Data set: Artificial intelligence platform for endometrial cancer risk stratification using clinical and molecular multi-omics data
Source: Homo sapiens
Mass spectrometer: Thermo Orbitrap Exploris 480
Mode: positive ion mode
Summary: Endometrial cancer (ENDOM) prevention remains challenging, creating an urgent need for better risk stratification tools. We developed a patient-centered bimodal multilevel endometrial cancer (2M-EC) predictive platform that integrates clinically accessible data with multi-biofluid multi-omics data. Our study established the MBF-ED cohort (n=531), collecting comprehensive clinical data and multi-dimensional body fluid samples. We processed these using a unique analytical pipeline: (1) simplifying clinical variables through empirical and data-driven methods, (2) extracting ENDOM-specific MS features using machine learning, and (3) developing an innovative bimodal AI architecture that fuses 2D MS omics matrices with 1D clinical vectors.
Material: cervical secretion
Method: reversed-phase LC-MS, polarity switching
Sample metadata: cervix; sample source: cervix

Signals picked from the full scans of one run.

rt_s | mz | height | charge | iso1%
586 | 118.086 | 4.8e5 | - | -
586 | 781.555 | 4.2e5 | - | -
586 | 702.533 | 3.4e5 | - | -
587 | 508.456 | 2.1e6 | - | -
587 | 102.133 | 1.3e6 | - | -
587 | 590.454 | 9.9e5 | - | -
587 | 756.553 | 6.7e5 | 1 | 56
587 | 374.342 | 1.9e6 | - | -
587 | 778.230 | 9.1e5 | - | -
587 | 799.603 | 6.8e5 | - | -
587 | 772.545 | 6.6e5 | - | -
587 | 605.549 | 4.1e5 | - | -
587 | 429.372 | 3.8e5 | - | -
588 | 711.493 | 2.7e6 | 1 | 34
588 | 445.367 | 6.2e5 | - | -
588 | 131.154 | 5.4e5 | - | -
588 | 116.112 | 5.1e5 | - | -
588 | 283.283 | 3.7e5 | - | -
588 | 239.149 | 2.8e5 | - | -
589 | 775.532 | 2.4e6 | - | -
589 | 653.441 | 1.8e6 | 1 | 43
589 | 833.585 | 1.5e6 | - | -
589 | 329.242 | 1.1e6 | - | -
589 | 212.201 | 1.1e6 | - | -
589 | 81.070 | 9.1e5 | - | -
589 | 792.557 | 7.3e5 | - | -
589 | 136.062 | 5.4e5 | - | -
589 | 116.112 | 4.6e5 | - | -
589 | 134.100 | 4.5e5 | - | -
589 | 628.492 | 4.4e5 | - | -
589 | 731.506 | 2.5e6 | 1 | 37
589 | 101.120 | 2.5e6 | - | -
589 | 511.375 | 2.1e6 | 1 | 27
589 | 268.264 | 1.8e6 | - | -
589 | 254.248 | 1.5e6 | - | -
589 | 240.232 | 1.5e6 | - | -
589 | 447.404 | 1.2e6 | - | -
589 | 226.216 | 1.0e6 | - | -
589 | 296.295 | 9.3e5 | - | -
589 | 198.185 | 7.7e5 | - | -
589 | 501.349 | 7.6e5 | - | -
589 | 748.533 | 6.0e5 | - | -
589 | 482.405 | 5.7e5 | - | -
589 | 789.558 | 5.1e5 | 1 | 70
590 | 366.322 | 3.0e6 | 1 | 26
590 | 144.138 | 2.1e6 | - | -
590 | 103.125 | 1.5e6 | - | -
590 | 142.123 | 5.0e5 | - | -
590 | 128.143 | 4.4e5 | - | -
590 | 569.428 | 4.1e5 | - | -
591 | 398.362 | 2.6e6 | - | -
591 | 658.511 | 4.5e5 | - | -
591 | 862.635 | 3.6e5 | - | -
591 | 146.150 | 3.5e5 | - | -
591 | 90.179 | 8.5e5 | - | -
591 | 114.091 | 5.1e5 | - | -
591 | 256.300 | 4.3e5 | - | -
592 | 429.314 | 2.2e6 | 1 | 26
592 | 687.480 | 2.1e6 | 1 | 41
592 | 651.533 | 3.2e5 | - | -
593 | 701.507 | 8.4e5 | - | -
593 | 480.513 | 6.4e5 | - | -
593 | 643.454 | 2.5e6 | 1 | 40
593 | 380.352 | 1.2e6 | - | -
593 | 718.574 | 7.1e5 | - | -
593 | 846.636 | 6.6e5 | - | -
593 | 584.467 | 6.1e5 | - | -
593 | 850.668 | 5.6e5 | - | -
593 | 77.079 | 4.0e5 | - | -
593 | 776.577 | 4.0e5 | - | -
594 | 467.349 | 7.6e5 | - | -
594 | 774.589 | 6.0e5 | - | -
594 | 804.598 | 4.8e5 | - | -
594 | 598.482 | 4.6e5 | - | -
595 | 284.295 | 3.6e6 | 1 | 20
595 | 250.257 | 1.2e6 | - | -
595 | 555.402 | 1.2e6 | - | -
595 | 132.145 | 1.1e6 | - | -
595 | 266.244 | 7.1e5 | - | -
595 | 672.518 | 6.7e5 | - | -
595 | 138.089 | 5.9e5 | - | -
595 | 435.394 | 5.7e5 | - | -
595 | 82.733 | 3.0e5 | - | -
595 | 264.273 | 9.9e5 | - | -
595 | 275.269 | 6.1e5 | - | -
595 | 103.134 | 5.1e5 | - | -
595 | 811.674 | 5.0e5 | - | -
595 | 663.454 | 4.8e5 | - | -
596 | 84.621 | 3.1e6 | - | -
596 | 599.429 | 1.5e6 | - | -
596 | 877.699 | 1.2e6 | - | -
596 | 84.733 | 7.8e5 | - | -
596 | 854.569 | 7.2e5 | - | -
596 | 657.481 | 6.5e5 | - | -
596 | 603.534 | 6.2e5 | - | -
596 | 716.546 | 5.8e5 | - | -
596 | 812.672 | 5.1e5 | - | -
596 | 289.285 | 4.7e5 | - | -
596 | 730.559 | 4.7e5 | - | -
596 | 814.687 | 4.5e5 | - | -
596 | 494.565 | 4.0e5 | - | -
596 | 343.262 | 3.9e5 | - | -
597 | 796.619 | 2.5e6 | - | -
597 | 818.641 | 2.3e6 | 1 | 67
597 | 684.203 | 1.1e6 | 1 | 61
597 | 891.715 | 6.7e5 | - | -
597 | 747.606 | 4.9e5 | - | -
597 | 783.611 | 4.5e5 | - | -
597 | 304.284 | 4.1e5 | - | -
597 | 132.132 | 1.1e6 | - | -
597 | 450.430 | 9.7e5 | - | -
597 | 469.367 | 8.2e5 | - | -
597 | 804.553 | 6.5e5 | - | -
597 | 679.448 | 5.7e5 | - | -
598 | 798.540 | 1.2e6 | 1 | 76
598 | 878.702 | 7.9e5 | - | -
598 | 511.375 | 6.0e5 | - | -
598 | 876.684 | 5.3e5 | - | -
598 | 642.505 | 4.2e5 | - | -
599 | 734.569 | 3.4e6 | 1 | 43
599 | 354.373 | 1.6e6 | - | -
599 | 782.607 | 6.8e5 | - | -
599 | 746.560 | 3.9e5 | - | -
599 | 187.144 | 5.3e5 | - | -
599 | 658.509 | 5.0e5 | - | -
599 | 104.992 | 3.4e5 | - | -
600 | 427.378 | 2.4e6 | 1 | 30
600 | 392.388 | 1.9e6 | 1 | 26
600 | 445.367 | 5.7e5 | - | -
600 | 146.157 | 3.0e5 | - | -
600 | 310.310 | 3.0e5 | - | -
601 | 102.123 | 2.5e6 | - | -
601 | 844.653 | 2.5e6 | - | -
601 | 903.716 | 1.5e6 | 1 | 71
601 | 786.504 | 1.1e6 | - | -
601 | 449.360 | 8.1e5 | - | -
601 | 548.407 | 7.6e5 | 1 | 40
601 | 565.566 | 2.1e6 | - | -
601 | 87.623 | 7.3e5 | - | -
601 | 88.115 | 4.0e5 | - | -
601 | 102.117 | 3.4e5 | - | -
602 | 442.354 | 3.3e6 | 1 | 31
602 | 824.555 | 1.8e6 | 1 | 48
602 | 623.619 | 5.7e5 | - | -
602 | 88.115 | 4.8e5 | - | -
603 | 87.512 | 2.7e6 | - | -
603 | 917.731 | 1.2e6 | 1 | 51
603 | 566.570 | 8.6e5 | - | -
603 | 673.527 | 4.2e5 | - | -
604 | 830.569 | 1.5e6 | 1 | 74
604 | 813.685 | 3.3e5 | - | -
605 | 429.372 | 3.0e6 | 1 | 34
605 | 116.143 | 2.8e6 | - | -
605 | 103.125 | 1.6e6 | - | -
605 | 431.352 | 1.5e6 | - | -
605 | 681.471 | 5.8e5 | - | -
605 | 122.096 | 4.2e5 | - | -
605 | 102.094 | 4.0e5 | - | -
605 | 83.060 | 1.7e6 | - | -
605 | 752.558 | 1.1e6 | 1 | 55
605 | 790.614 | 7.6e5 | - | -
606 | 338.341 | 3.7e6 | - | -
606 | 845.656 | 1.4e6 | - | -
606 | 146.150 | 4.2e5 | - | -
607 | 143.154 | 7.3e5 | - | -
607 | 354.373 | 5.7e5 | - | -
607 | 343.262 | 3.1e5 | - | -
607 | 88.116 | 4.9e5 | - | -
608 | 402.373 | 1.9e6 | 1 | 35
608 | 802.594 | 6.3e5 | - | -
608 | 116.112 | 6.1e5 | - | -
608 | 531.408 | 4.5e5 | - | -
608 | 132.149 | 3.1e5 | - | -
609 | 729.590 | 3.7e5 | - | -
609 | 814.623 | 3.0e6 | - | -
609 | 593.597 | 5.2e5 | - | -
609 | 860.607 | 5.1e5 | - | -
609 | 518.493 | 4.8e5 | - | -
609 | 136.112 | 2.9e5 | - | -
610 | 118.086 | 3.4e5 | - | -
610 | 366.373 | 3.8e6 | 1 | 29
610 | 627.534 | 3.5e6 | 1 | 43
610 | 90.291 | 7.6e5 | - | -
610 | 173.165 | 3.8e5 | - | -
610 | 117.113 | 3.5e5 | - | -
611 | 159.149 | 1.0e6 | - | -
611 | 421.401 | 9.2e5 | - | -
611 | 90.403 | 3.7e5 | - | -
611 | 800.579 | 3.2e5 | - | -
611 | 149.023 | 2.8e5 | - | -
611 | 97.076 | 2.5e5 | - | -
612 | 103.125 | 1.6e6 | - | -
612 | 754.537 | 7.2e5 | 1 | 67
612 | 138.089 | 5.5e5 | - | -
612 | 343.262 | 3.0e5 | - | -
612 | 764.522 | 4.5e5 | - | -
612 | 102.112 | 4.0e5 | - | -
612 | 685.553 | 3.9e5 | - | -
612 | 99.044 | 3.6e5 | - | -
612 | 115.131 | 2.8e5 | - | -
613 | 340.357 | 3.3e6 | 1 | 22
613 | 88.108 | 4.3e5 | - | -
613 | 136.087 | 2.4e5 | - | -
614 | 116.102 | 4.0e5 | - | -
614 | 811.653 | 3.3e5 | - | -
614 | 507.438 | 2.2e6 | 1 | 35
614 | 815.626 | 8.8e5 | - | -
614 | 813.681 | 5.4e5 | - | -
614 | 669.559 | 4.0e5 | - | -
614 | 870.667 | 3.5e5 | - | -
614 | 89.619 | 3.3e5 | - | -
614 | 626.492 | 3.1e5 | - | -
614 | 266.244 | 3.0e5 | - | -
615 | 445.367 | 1.8e6 | - | -
615 | 562.519 | 8.9e5 | - | -
615 | 719.569 | 5.2e5 | - | -
615 | 583.425 | 4.4e5 | - | -
615 | 556.441 | 3.6e5 | - | -
615 | 794.648 | 3.2e5 | - | -
615 | 438.379 | 2.8e5 | - | -
616 | 102.123 | 2.2e6 | - | -
616 | 366.139 | 1.9e6 | - | -
616 | 383.330 | 1.0e6 | - | -
616 | 102.135 | 6.0e5 | - | -
616 | 520.508 | 5.4e5 | - | -
616 | 104.992 | 3.2e5 | - | -
616 | 844.610 | 4.3e5 | - | -
616 | 614.381 | 3.3e5 | - | -
616 | 772.581 | 2.7e5 | - | -
617 | 607.390 | 7.7e5 | 1 | 59
618 | 478.462 | 1.2e6 | - | -
618 | 479.464 | 6.4e5 | - | -
618 | 506.455 | 4.9e5 | - | -
618 | 811.664 | 3.8e5 | - | -
618 | 832.240 | 4.5e5 | 1 | 85
618 | 774.562 | 3.8e5 | 1 | 62
618 | 86.729 | 3.7e5 | - | -
618 | 470.435 | 3.3e5 | - | -
619 | 408.369 | 8.5e5 | - | -
619 | 385.273 | 3.7e5 | - | -
619 | 512.415 | 3.6e5 | - | -
619 | 173.165 | 3.4e5 | - | -
620 | 838.632 | 2.5e6 | 1 | 45
620 | 102.133 | 2.4e6 | - | -
620 | 790.559 | 1.7e6 | 1 | 50
620 | 102.134 | 1.4e6 | - | -
620 | 740.521 | 9.0e5 | - | -
620 | 394.404 | 6.9e5 | - | -
620 | 599.503 | 6.2e5 | - | -
620 | 845.656 | 5.5e5 | - | -
620 | 812.665 | 4.5e5 | - | -
620 | 577.518 | 4.4e5 | - | -
620 | 702.536 | 3.9e5 | - | -
620 | 306.307 | 3.8e5 | - | -
620 | 289.285 | 3.4e5 | - | -
620 | 101.120 | 2.6e6 | - | -
620 | 605.550 | 1.7e6 | 1 | 45
620 | 649.519 | 9.1e5 | - | -
620 | 592.469 | 8.5e5 | - | -
620 | 368.388 | 6.8e5 | - | -
620 | 663.454 | 3.8e5 | - | -
620 | 92.053 | 3.5e5 | - | -
620 | 256.264 | 2.7e5 | - | -
620 | 268.999 | 2.5e5 | - | -
621 | 102.123 | 2.2e6 | - | -
621 | 809.652 | 6.9e5 | 1 | 60
621 | 858.600 | 4.5e5 | 1 | 67
621 | 824.647 | 3.1e5 | - | -
621 | 136.112 | 2.4e5 | - | -
622 | 764.522 | 3.8e6 | 1 | 48
622 | 623.503 | 1.8e6 | 1 | 44
622 | 822.637 | 1.7e6 | - | -
622 | 603.534 | 9.9e5 | - | -
622 | 601.518 | 3.6e5 | - | -
622 | 104.992 | 3.3e5 | - | -
622 | 800.614 | 3.0e5 | - | -
622 | 816.588 | 3.0e5 | - | -
622 | 84.062 | 2.5e5 | - | -
622 | 132.135 | 4.1e6 | - | -
622 | 537.535 | 3.8e6 | 1 | 36
622 | 730.537 | 3.5e6 | 1 | 42
622 | 282.279 | 1.6e6 | 1 | 21
622 | 848.653 | 8.0e5 | - | -
622 | 704.522 | 7.5e5 | - | -
622 | 522.597 | 6.2e5 | - | -
622 | 638.655 | 4.5e5 | - | -
622 | 593.473 | 3.0e5 | - | -
623 | 595.588 | 8.9e5 | - | -
623 | 813.679 | 3.3e5 | - | -
624 | 385.346 | 1.2e6 | - | -
624 | 446.371 | 4.3e5 | - | -
624 | 93.022 | 2.8e5 | - | -
624 | 478.461 | 1.3e6 | 1 | 40
624 | 86.953 | 9.6e5 | - | -
624 | 823.640 | 9.4e5 | - | -
624 | 536.514 | 4.6e5 | - | -
624 | 840.626 | 3.8e5 | - | -
624 | 783.639 | 3.7e5 | - | -
624 | 102.145 | 3.1e5 | - | -
625 | 832.584 | 3.2e6 | 1 | 55
625 | 536.165 | 1.8e6 | - | -
625 | 491.443 | 1.7e6 | - | -
625 | 748.527 | 1.5e6 | - | -
625 | 89.619 | 1.1e6 | - | -
625 | 586.437 | 1.0e6 | - | -
625 | 687.558 | 9.6e5 | - | -
625 | 757.621 | 8.8e5 | - | -
625 | 768.552 | 7.4e5 | 1 | 43
625 | 676.634 | 5.4e5 | - | -
625 | 87.064 | 5.0e5 | - | -
625 | 604.537 | 4.7e5 | - | -
625 | 644.492 | 4.3e5 | - | -
625 | 828.551 | 4.0e5 | - | -
625 | 849.658 | 3.8e5 | - | -
625 | 792.555 | 3.4e5 | - | -
626 | 132.135 | 3.9e6 | - | -
626 | 102.123 | 2.0e6 | - | -
626 | 775.602 | 6.1e5 | - | -
626 | 212.237 | 3.0e5 | - | -
627 | 722.511 | 2.9e6 | 1 | 50
627 | 731.606 | 7.7e5 | 1 | 51
627 | 136.062 | 4.1e5 | - | -
627 | 89.071 | 2.7e5 | - | -
628 | 102.123 | 2.1e6 | - | -
628 | 848.611 | 8.1e5 | - | -
628 | 422.378 | 1.3e6 | 1 | 31
628 | 774.599 | 1.1e6 | - | -
628 | 822.597 | 6.5e5 | - | -
628 | 435.380 | 5.9e5 | - | -
628 | 396.420 | 4.5e5 | - | -
628 | 217.105 | 3.3e5 | - | -
628 | 92.053 | 3.2e5 | - | -
629 | 744.590 | 1.7e6 | 1 | 49
629 | 593.473 | 3.1e5 | - | -
630 | 445.367 | 1.5e6 | - | -
630 | 900.579 | 5.4e5 | - | -
630 | 949.728 | 4.2e5 | - | -
630 | 502.498 | 2.4e6 | 1 | 38
630 | 797.624 | 2.3e6 | 1 | 32
630 | 84.081 | 1.6e6 | - | -
630 | 884.606 | 1.3e6 | 1 | 54
630 | 479.443 | 1.1e6 | - | -
630 | 682.561 | 8.9e5 | - | -
630 | 95.848 | 6.6e5 | - | -
630 | 93.847 | 5.8e5 | - | -
630 | 827.670 | 5.4e5 | - | -
630 | 252.269 | 3.6e5 | - | -
630 | 149.023 | 2.6e5 | - | -
631 | 675.543 | 3.7e6 | 1 | 52
631 | 766.536 | 1.4e6 | 1 | 61
631 | 538.518 | 1.2e6 | 1 | 42
631 | 764.560 | 9.0e5 | 1 | 54
631 | 800.615 | 6.1e5 | - | -
631 | 758.615 | 3.5e5 | - | -
631 | 302.269 | 3.1e5 | - | -
631 | 77.951 | 2.9e5 | - | -
631 | 813.669 | 2.9e5 | - | -
631 | 256.264 | 2.6e5 | - | -
632 | 658.510 | 4.7e5 | - | -
632 | 774.542 | 2.7e6 | 1 | 42
632 | 599.503 | 9.2e5 | 1 | 50
632 | 625.518 | 6.8e5 | 1 | 60
633 | 740.521 | 1.5e6 | - | -
633 | 607.508 | 1.4e6 | 1 | 36
633 | 385.274 | 1.3e6 | - | -
633 | 724.526 | 8.6e5 | - | -
633 | 826.667 | 5.9e5 | - | -
633 | 364.261 | 4.5e5 | - | -
634 | 83.170 | 5.0e5 | - | -
634 | 740.558 | 3.4e5 | - | -
635 | 834.600 | 3.3e6 | 1 | 48
635 | 102.132 | 3.3e6 | - | -
635 | 215.176 | 1.0e6 | - | -
635 | 337.273 | 6.1e5 | - | -
636 | 142.123 | 4.3e5 | - | -
636 | 113.107 | 3.2e5 | - | -
636 | 102.123 | 4.0e6 | - | -
636 | 115.136 | 1.5e6 | - | -
636 | 118.131 | 3.7e5 | - | -
637 | 130.123 | 1.5e6 | - | -
637 | 160.170 | 9.3e5 | - | -
637 | 201.160 | 8.2e5 | - | -
637 | 866.638 | 7.1e5 | - | -
637 | 89.843 | 6.9e5 | - | -
637 | 758.221 | 5.9e5 | 1 | 67
637 | 718.537 | 5.4e5 | - | -
637 | 117.147 | 4.8e5 | - | -
637 | 831.570 | 3.7e5 | - | -
638 | 744.553 | 2.4e6 | 1 | 41
638 | 770.567 | 8.6e5 | 1 | 53
638 | 852.681 | 4.0e5 | - | -
638 | 89.955 | 3.5e5 | - | -
638 | 75.026 | 3.4e5 | - | -
638 | 86.953 | 2.6e6 | - | -
638 | 792.590 | 2.4e6 | 1 | 44
638 | 87.064 | 1.3e6 | - | -
638 | 899.686 | 4.3e5 | - | -
638 | 819.608 | 3.7e5 | - | -
639 | 89.109 | 7.7e5 | - | -
639 | 816.588 | 6.4e5 | - | -
